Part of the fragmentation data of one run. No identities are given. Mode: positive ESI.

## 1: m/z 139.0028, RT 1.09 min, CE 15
100.956 <999>
111.010 <868>
121.040 <789>
127.021 <999>

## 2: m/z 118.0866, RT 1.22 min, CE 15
107.074 <653>
118.089 <999>

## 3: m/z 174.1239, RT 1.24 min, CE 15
108.999 <252>
115.053 <229>
117.934 <252>
119.050 <221>
132.084 <366>
143.099 <235>
160.040 <366>
160.113 <235>
162.085 <229>
174.122 <999>

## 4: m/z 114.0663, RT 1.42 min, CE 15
102.626 <999>

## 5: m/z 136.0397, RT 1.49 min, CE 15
119.034 <963>
122.024 <999>
136.040 <989>

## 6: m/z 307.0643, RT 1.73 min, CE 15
113.029 <56>
122.072 <999>
123.074 <70>
144.048 <460>
164.082 <301>
180.092 <151>
200.057 <63>
206.961 <89>
219.052 <56>
244.153 <112>

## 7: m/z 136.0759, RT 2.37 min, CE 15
125.131 <999>

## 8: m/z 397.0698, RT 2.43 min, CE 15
112.020 <158>
144.013 <155>
148.076 <270>
174.023 <999>
218.015 <370>
221.080 <245>
225.150 <249>
227.818 <188>
247.090 <164>
289.105 <158>

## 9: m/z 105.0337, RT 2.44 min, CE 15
105.072 <999>

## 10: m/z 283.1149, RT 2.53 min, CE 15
106.896 <42>
107.933 <41>
109.067 <45>
145.087 <38>
155.085 <38>
194.119 <72>
227.877 <48>
238.092 <43>
254.186 <47>
283.116 <999>

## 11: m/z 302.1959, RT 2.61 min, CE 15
120.082 <109>
129.071 <104>
144.102 <240>
149.131 <100>
156.085 <110>
183.063 <108>
196.166 <137>
215.062 <108>
225.105 <137>
302.196 <999>

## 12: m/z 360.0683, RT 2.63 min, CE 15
170.085 <395>
196.074 <225>
199.088 <437>
213.102 <459>
227.116 <369>
241.097 <266>
255.112 <394>
273.122 <999>
283.111 <511>
301.119 <384>

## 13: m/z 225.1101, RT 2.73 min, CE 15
109.970 <563>
117.069 <845>
132.005 <999>
136.085 <819>
139.005 <922>
147.077 <640>
147.987 <589>
153.093 <589>
182.080 <740>
210.074 <897>

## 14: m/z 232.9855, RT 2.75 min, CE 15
105.070 <661>
115.056 <715>
119.061 <639>
119.087 <743>
130.068 <883>
133.066 <999>
143.854 <651>
153.025 <882>
167.077 <558>
219.999 <511>

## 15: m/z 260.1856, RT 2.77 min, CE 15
128.063 <999>
129.069 <685>
130.066 <542>
141.070 <614>
142.079 <699>
148.111 <599>
161.980 <582>
176.033 <728>
188.067 <628>
230.143 <614>

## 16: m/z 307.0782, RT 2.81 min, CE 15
132.081 <72>
147.010 <369>
147.983 <999>
163.007 <718>
164.009 <59>
166.086 <63>
181.104 <65>
199.022 <108>
204.086 <53>
226.967 <246>

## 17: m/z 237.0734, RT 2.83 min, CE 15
105.071 <888>
107.051 <666>
120.083 <666>
128.060 <721>
145.103 <740>
148.086 <684>
159.086 <703>
159.118 <999>
178.130 <962>
204.081 <888>

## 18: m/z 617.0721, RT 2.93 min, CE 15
157.992 <380>
172.007 <184>
190.018 <171>
215.997 <497>
234.007 <999>
235.011 <119>
313.963 <143>
422.022 <373>
423.027 <83>
429.060 <163>

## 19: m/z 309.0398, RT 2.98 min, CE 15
112.989 <344>
125.065 <304>
135.071 <291>
147.013 <291>
147.981 <291>
151.046 <344>
163.006 <999>
166.081 <489>
209.874 <562>
268.910 <396>

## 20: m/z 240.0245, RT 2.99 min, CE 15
107.018 <644>
107.028 <758>
132.903 <725>
132.994 <919>
147.012 <822>
151.056 <660>
162.001 <999>
179.033 <870>
196.168 <999>
203.078 <774>

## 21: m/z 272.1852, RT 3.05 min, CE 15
102.047 <805>
115.055 <652>
141.994 <638>
160.056 <680>
170.060 <666>
181.078 <749>
187.007 <739>
189.969 <680>
189.977 <624>
191.036 <999>

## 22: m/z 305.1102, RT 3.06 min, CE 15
108.082 <765>
115.054 <594>
126.081 <493>
133.103 <860>
142.037 <568>
166.061 <822>
180.068 <890>
202.055 <632>
218.042 <519>
221.790 <999>

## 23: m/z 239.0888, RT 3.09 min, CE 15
122.060 <363>
131.086 <310>
134.058 <333>
135.118 <318>
153.071 <325>
168.011 <371>
169.066 <530>
181.055 <447>
220.134 <318>
239.087 <999>

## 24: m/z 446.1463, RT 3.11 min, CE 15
105.071 <96>
107.048 <66>
121.065 <75>
149.096 <999>
150.101 <168>
185.131 <60>
240.964 <58>
241.088 <58>
346.781 <91>
403.216 <62>

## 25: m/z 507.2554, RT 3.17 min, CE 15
145.027 <170>
158.963 <165>
185.044 <194>
198.101 <174>
254.172 <170>
297.121 <208>
331.178 <184>
346.753 <170>
504.493 <257>
507.252 <999>

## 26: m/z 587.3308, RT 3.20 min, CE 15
135.074 <845>
137.059 <999>
173.094 <596>
236.200 <788>
316.978 <711>
321.156 <941>
343.237 <730>
383.093 <749>
423.750 <615>
479.094 <749>

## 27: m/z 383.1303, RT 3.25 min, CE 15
105.070 <299>
191.067 <277>
191.107 <334>
193.121 <256>
207.067 <394>
209.113 <999>
256.109 <412>
271.985 <270>
277.069 <270>
342.001 <362>

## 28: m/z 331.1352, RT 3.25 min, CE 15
134.992 <560>
148.014 <681>
174.987 <575>
178.084 <666>
181.098 <711>
206.051 <615>
207.037 <692>
233.013 <699>
263.172 <590>
296.309 <999>

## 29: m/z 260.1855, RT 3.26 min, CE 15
121.068 <593>
128.062 <395>
129.055 <430>
130.064 <441>
135.085 <999>
136.932 <500>
165.138 <569>
174.982 <546>
197.063 <616>
221.079 <453>

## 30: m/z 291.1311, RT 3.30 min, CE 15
105.074 <549>
133.102 <999>
141.069 <535>
145.101 <577>
161.073 <689>
173.046 <535>
174.023 <844>
213.123 <915>
217.033 <563>
291.133 <535>

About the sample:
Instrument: Waters SYNAPT G2-S
